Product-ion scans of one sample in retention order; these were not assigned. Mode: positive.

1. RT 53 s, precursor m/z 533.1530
170.9934:8 182.0338:13 191.0355:11 200.0437:18 205.0241:10 261.0294:21 263.0597:20 272.0628:41 273.0713:8 279.0342:9 281.0707:25 321.0500:25 353.0892:15 362.0974:100

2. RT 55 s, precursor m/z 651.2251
176.9931:6 214.0087:5 261.0390:7 276.9932:5 319.9854:6 326.9883:5 337.1056:100 338.1053:27 339.1117:9 343.0192:5 401.0701:5 451.0760:6 528.9918:6 622.0293:12

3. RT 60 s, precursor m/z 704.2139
126.0536:4 163.0585:18 353.0854:3 362.0997:6 365.1076:100 366.1086:9 410.0045:4 434.0023:4 453.0352:4 473.9023:3 545.0850:3 555.0097:4 622.0037:4 644.0058:12

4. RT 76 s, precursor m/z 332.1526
105.0312:29 130.0540:8 149.0592:100 150.0673:13 195.0162:6 200.9745:5 225.0337:6 237.0708:6 248.0808:6 253.2495:5 266.9726:5 270.9190:6 293.1650:9 295.1950:10

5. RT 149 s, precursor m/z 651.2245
246.0369:7 337.1026:100 338.1017:15 426.9115:7 432.0222:7 434.4654:8 456.0955:7 476.7760:9 492.9691:7 493.9166:8 516.9578:6 520.0307:8 530.4986:12 622.0429:15

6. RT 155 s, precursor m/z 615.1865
110.0684:2 251.9355:2 301.0750:17 302.0739:3 303.0679:3 337.1049:100 338.1073:23 339.1142:2 371.0645:2 407.0346:2 421.9117:2 488.4326:2 522.5749:2 540.0176:2

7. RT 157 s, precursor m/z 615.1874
203.0052:2 279.0881:4 301.0685:14 302.0692:2 302.0901:2 323.0527:2 337.1051:100 338.1135:13 339.1082:3 362.0232:2 452.9593:2 458.0361:2 479.9515:2 539.9990:2

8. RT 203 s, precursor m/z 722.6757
116.0720:53 129.1032:43 153.1036:31 183.1477:40 211.1453:59 240.1342:54 298.1775:34 353.2172:44 370.1719:42 371.2293:100 441.2084:39 468.2794:36 650.3803:30 668.3979:57

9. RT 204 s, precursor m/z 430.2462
115.0370:9 123.1130:6 159.0633:23 176.0889:9 204.0233:5 216.1220:100 217.1295:8 223.1588:6 237.0263:5 242.1417:6 259.9488:5 290.0032:5 357.2313:6 430.2444:21

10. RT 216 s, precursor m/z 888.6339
129.1004:9 183.1471:24 191.1188:17 211.1455:14 219.1079:11 286.1771:100 287.1880:14 288.1847:9 337.1080:12 343.0794:8 362.0382:8 493.7505:8 512.9726:9 622.0405:12

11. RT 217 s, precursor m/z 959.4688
183.1485:16 187.1536:3 189.1208:7 211.1435:29 212.1431:3 286.1766:100 287.1789:13 386.2545:3 622.0239:4 854.1408:4 858.6492:4 858.8981:7 859.3956:4 888.4247:4

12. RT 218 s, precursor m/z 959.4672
183.1497:38 189.1244:11 211.1443:31 286.1768:100 287.1780:20 301.1586:5 302.1676:5 385.2405:9 722.6616:6 858.3994:7 858.6516:6 858.9220:5 859.4305:6 863.3901:6

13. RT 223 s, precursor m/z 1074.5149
183.1499:14 211.1456:14 212.1487:9 286.1750:100 287.1836:15 784.4198:6 812.3433:5 896.0684:5 902.4083:7 940.0872:5 940.4130:7 978.7780:8 979.1358:10 979.4520:5

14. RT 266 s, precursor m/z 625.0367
289.9435:2 331.9547:2 351.9603:2 393.9713:5 413.9752:3 455.9876:3 475.9919:5 477.9906:5 478.9920:2 540.0042:18 541.0079:4 558.0143:7 622.0289:100 623.0323:34

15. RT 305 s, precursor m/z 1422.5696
183.1489:37 211.1428:39 226.1197:100 323.1725:22 339.2042:21 408.2591:27 436.2539:99 440.2510:19 470.2426:25 511.2860:41 598.2960:20 624.3748:22 893.4890:23 1190.1613:29

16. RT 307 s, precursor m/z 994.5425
183.1486:56 198.1246:31 211.1489:42 217.1359:18 226.1180:100 227.1182:19 245.1276:23 323.1690:43 325.1855:18 436.2560:22 453.2473:21 511.2820:20 598.3021:27 624.3739:18

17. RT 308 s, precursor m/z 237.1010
84.9654:4 149.0079:3 153.0197:3 162.0136:3 165.0162:3 167.0177:6 179.0250:3 183.0628:5 185.0351:4 201.0777:16 216.0231:3 219.0908:23 233.0680:4 237.1004:100

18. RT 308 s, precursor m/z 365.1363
131.0009:4 153.0226:4 154.9601:4 183.0742:5 201.0792:17 219.0901:21 233.9225:4 237.1042:100 238.1041:3 239.1097:5 243.8839:4 246.0553:4 252.9749:5 255.1115:10

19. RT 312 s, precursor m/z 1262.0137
183.1469:25 203.1220:38 211.1475:27 226.1179:100 310.2139:24 323.1718:24 339.1998:19 436.2569:48 470.2488:20 511.2875:28 598.3073:25 624.3715:39 697.3718:21 1066.6273:31

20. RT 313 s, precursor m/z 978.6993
129.0999:32 155.1196:19 183.1474:25 197.1273:34 198.1289:29 203.1215:46 211.1434:29 226.1177:100 227.1213:26 245.1285:21 323.1698:40 354.1763:19 388.1673:23 436.2505:23

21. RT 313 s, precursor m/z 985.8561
183.1506:51 198.1228:24 211.1441:55 226.1199:100 227.1201:29 245.1287:30 323.1685:19 327.1667:24 436.2532:22 507.2259:23 598.3032:21 624.3635:28 640.3806:25 663.4233:20

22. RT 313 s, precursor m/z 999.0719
183.1501:55 198.1251:20 211.1437:40 226.1183:100 226.1558:22 268.1286:29 286.1423:29 323.1687:31 339.2001:20 354.1794:21 396.2202:20 511.2891:40 624.3668:22 697.3693:21

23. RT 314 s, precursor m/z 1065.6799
183.1506:34 211.1401:20 226.1189:100 257.1247:22 318.1513:22 323.1719:19 327.1708:15 354.1779:30 436.2571:23 453.2471:16 507.2268:14 511.2950:16 624.3654:17 697.3641:14

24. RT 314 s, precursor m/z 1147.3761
155.1172:31 169.1333:31 183.1506:36 203.1211:38 205.1185:20 211.1454:54 226.1176:100 231.1159:24 323.1710:39 327.1653:29 436.2558:38 511.2930:29 624.3730:20 946.5394:20

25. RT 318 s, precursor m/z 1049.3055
115.0855:18 183.1478:38 203.1247:17 211.1431:27 226.1183:100 280.1647:19 323.1720:29 354.1726:20 410.2436:18 436.2535:22 453.2471:23 470.2361:18 598.2993:23 624.3713:21

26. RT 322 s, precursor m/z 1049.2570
110.0686:25 183.1507:62 211.1439:26 226.1189:100 226.1546:23 323.1767:32 327.1636:33 354.1798:23 410.2357:23 436.2551:28 453.2420:26 511.2870:37 572.8228:24 946.5355:28

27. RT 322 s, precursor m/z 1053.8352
101.0729:21 183.1496:34 198.1241:30 211.1458:56 226.1190:100 257.1214:22 280.1657:23 323.1702:26 354.1764:24 436.2505:28 470.2447:31 598.2964:27 624.3622:36 933.5356:25

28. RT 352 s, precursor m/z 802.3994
152.0720:10 184.0736:7 220.0394:20 337.2726:100 338.2751:35 430.1128:6 489.4360:7 497.9911:7 545.5397:6 546.0733:7 556.2977:15 622.0214:11 745.7347:6 766.3760:8

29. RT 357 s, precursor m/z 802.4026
122.0598:10 140.0749:11 152.0691:23 186.1900:14 221.0366:9 337.2731:100 338.2813:12 350.1465:14 538.2894:14 556.3064:79 557.3076:32 586.3135:25 604.3251:18 766.3699:10

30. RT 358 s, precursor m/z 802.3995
122.0618:9 152.0708:9 170.0796:10 188.0933:12 337.2734:100 338.2781:16 368.1537:8 538.2947:19 539.2988:9 556.3033:67 557.3084:20 568.3149:7 586.3132:11 802.3904:9

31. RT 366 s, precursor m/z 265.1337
112.9860:3 129.0304:3 165.0066:4 173.0563:3 177.1170:2 189.0901:2 211.1038:21 212.1029:3 229.1117:24 230.1133:5 247.1212:92 248.1246:13 251.1221:2 265.1315:100

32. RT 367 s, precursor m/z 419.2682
211.1021:16 212.1011:2 229.1118:14 230.1152:3 247.1205:62 248.1227:3 249.1207:3 265.0691:3 265.1318:100 266.1333:9 270.1342:2 283.1427:14 283.2131:2 401.2580:3

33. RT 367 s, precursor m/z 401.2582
211.1038:15 229.1081:24 231.0897:6 247.0809:7 247.1224:50 248.1235:12 249.1164:6 249.1500:7 265.1316:100 266.1382:10 267.1342:6 283.0989:5 283.1400:15 327.1813:5

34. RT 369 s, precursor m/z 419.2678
211.1015:11 217.0861:4 229.1078:9 240.9309:3 247.1217:61 248.1204:8 265.1311:100 266.1340:10 283.1448:16 284.1434:4 322.9915:4 337.2122:4 401.2556:4 419.2639:4

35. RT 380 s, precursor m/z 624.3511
289.9412:2 331.9542:1 337.2749:2 351.9592:1 393.9707:4 413.9742:2 415.9748:2 455.9851:3 475.9931:4 477.9896:5 540.0049:14 541.0099:2 558.0176:5 622.0284:100

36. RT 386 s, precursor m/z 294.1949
95.0860:8 118.9977:5 131.0009:30 134.9964:10 149.0124:53 153.0074:7 167.0233:60 185.0342:8 223.0496:23 239.1324:22 257.1454:28 257.2169:7 275.1524:100 276.1592:15

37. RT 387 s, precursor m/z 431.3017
112.0283:16 131.0006:30 149.0121:30 167.0216:42 203.1115:35 223.0487:100 239.1330:16 257.1442:21 257.2097:13 275.1525:79 293.1647:39 294.1950:39 331.1779:67 349.1888:68

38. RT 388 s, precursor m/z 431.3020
112.0273:29 131.0024:36 149.0111:40 167.0212:61 203.1106:25 223.0483:100 239.1312:17 257.1430:32 257.2106:16 275.1524:93 293.1609:45 294.1956:42 331.1781:88 349.1885:82

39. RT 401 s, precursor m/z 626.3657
154.0825:5 172.1045:3 324.2247:3 339.2868:17 456.9943:5 477.9899:3 540.0093:3 541.0128:4 542.0085:7 559.0160:6 600.8709:5 622.0205:9 623.0336:100 624.0314:25

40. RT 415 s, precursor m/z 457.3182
239.1326:10 240.1349:1 257.1421:18 258.1462:2 275.1529:100 276.1575:9 277.1550:2 277.1855:7 293.1631:42 294.1658:6 295.1662:2 311.1732:8

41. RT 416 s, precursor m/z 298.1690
147.1160:6 165.0467:5 215.0245:7 239.1299:10 255.1586:5 257.1444:25 258.1433:7 261.1306:5 275.1524:100 276.1568:11 277.1828:7 279.1410:9 293.1641:47 294.1646:6

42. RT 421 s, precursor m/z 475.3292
239.1338:12 257.1394:19 258.1473:4 275.1535:100 276.1555:13 277.1588:2 293.1626:47 294.1665:6 298.1624:2 311.1722:7 439.3102:2 457.3117:2 458.3199:1 475.3297:2

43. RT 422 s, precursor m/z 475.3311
239.1325:12 257.1423:21 258.1523:3 275.1526:100 276.1571:11 293.1642:43 294.1729:2 295.1632:4 297.2495:2 311.1715:7 311.8910:2 439.3043:2 451.2238:2 457.3191:6

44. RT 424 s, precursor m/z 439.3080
105.0339:5 165.1631:4 168.8593:4 186.9666:5 239.1310:20 251.1317:4 257.1400:16 275.1532:100 276.1552:23 277.1489:6 293.1641:27 294.1692:5 297.9510:4 311.1726:5

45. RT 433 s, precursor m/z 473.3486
112.0277:13 149.0115:16 167.0217:35 217.1263:40 223.0490:53 267.1631:19 285.1733:28 303.1842:100 304.1848:15 321.1954:15 322.2246:51 322.7282:17 359.2077:54 377.2200:36

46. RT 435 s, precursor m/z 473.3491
112.0275:35 131.0011:37 149.0122:38 167.0222:41 211.2078:21 217.1282:38 223.0504:76 285.1733:34 303.1846:100 321.1984:20 322.2259:38 359.2081:61 377.2186:53 473.3449:28

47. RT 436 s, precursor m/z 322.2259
112.0256:6 131.0001:24 149.0110:25 167.0211:36 167.0499:8 185.0299:11 223.0469:14 267.1610:21 283.1554:11 285.1769:21 301.1686:6 303.1841:100 304.1880:19 305.1814:7

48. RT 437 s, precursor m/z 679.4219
267.1633:14 285.1726:22 303.1843:100 321.1957:21 341.2025:26 359.2090:38 365.1361:13 375.2499:31 377.2211:19 395.1876:9 551.3983:11 569.4086:21 570.4153:12 587.4235:9

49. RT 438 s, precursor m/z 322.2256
86.9771:9 95.0872:14 112.0261:10 130.9985:20 149.0105:21 167.0223:55 193.0757:8 223.0476:23 267.1649:24 283.1632:8 285.1739:50 286.1811:8 303.1834:100 304.1888:8

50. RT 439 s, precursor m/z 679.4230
267.1652:18 285.1731:26 303.1849:100 304.1878:19 321.1953:26 341.2010:16 359.2105:37 360.2204:9 375.2502:21 377.2221:21 551.3970:14 569.4148:15 570.4186:8 587.4182:9

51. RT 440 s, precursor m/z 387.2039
176.9008:5 216.1146:4 217.0375:6 221.1159:4 233.1238:4 237.0284:4 245.1041:4 263.1088:4 267.1609:25 285.1700:27 291.0898:4 303.1830:100 304.1877:5 321.1967:18

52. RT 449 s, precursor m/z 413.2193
184.9562:6 185.1864:6 189.8883:6 217.1623:8 232.9635:6 293.1777:23 309.1803:6 311.1885:100 312.1923:6 329.2014:79 330.1982:10 331.2144:10 335.2058:6 351.2526:6

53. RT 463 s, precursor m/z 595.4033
239.0904:1 301.1968:3 317.1793:63 318.1815:21 319.1582:2 319.1910:1 335.1898:100 336.1927:18 336.2378:1 337.1666:1 337.1932:3 339.1830:2 353.2012:2 358.2004:1

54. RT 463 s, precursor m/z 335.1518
128.9841:13 140.9846:16 146.9948:11 149.0570:9 156.9784:12 169.0139:10 170.9920:14 174.9880:12 185.0097:18 189.0045:21 190.9997:12 227.0480:12 317.1793:100 333.1513:12

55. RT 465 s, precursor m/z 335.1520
105.0344:20 130.9976:19 140.9830:22 142.9769:16 149.0593:21 153.0178:22 158.9747:21 170.9915:16 174.9894:18 186.9906:19 189.0022:19 203.0182:20 317.1795:100 318.1815:33

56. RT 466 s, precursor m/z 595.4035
240.2784:1 296.9446:1 301.1902:1 317.1785:92 318.1823:23 319.1845:3 323.1892:3 335.1895:100 335.2559:2 336.1946:12 337.2118:3 340.2831:1 353.2066:3 369.2061:1

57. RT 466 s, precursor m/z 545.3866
140.0705:5 247.0772:2 301.1990:3 317.1801:59 318.1789:11 319.2148:2 320.2308:2 335.1897:100 336.1920:15 337.1066:3 337.1964:2 353.1957:6 358.1987:2 460.9858:2

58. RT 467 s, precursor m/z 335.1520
122.9744:15 140.9837:24 142.9800:17 149.0110:14 149.0585:14 158.9960:20 165.0056:20 167.0035:14 170.9992:15 174.9917:19 177.0181:17 211.0290:17 317.1787:100 318.1804:27

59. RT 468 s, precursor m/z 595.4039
107.0877:3 123.8931:2 125.0966:2 147.0190:2 301.1993:3 317.1792:73 318.1840:11 319.1832:4 335.1906:100 336.1925:11 337.1991:4 353.2035:5 358.1936:3 443.9431:2

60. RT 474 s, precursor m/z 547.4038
124.1124:1 293.1782:26 294.1812:5 311.1909:99 312.1920:16 313.1907:2 313.2211:2 329.1994:100 330.2023:19 331.2305:2 334.2060:1 347.2140:4 365.0948:1 545.3639:2

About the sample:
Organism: Homo sapiens
Mass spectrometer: maXis
Run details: material: breast milk; extract: methanol-water (4:1); method: positive ESI, C18 RP-UPLC, maXis Impact, 5 uL injection; clinical group: healthy
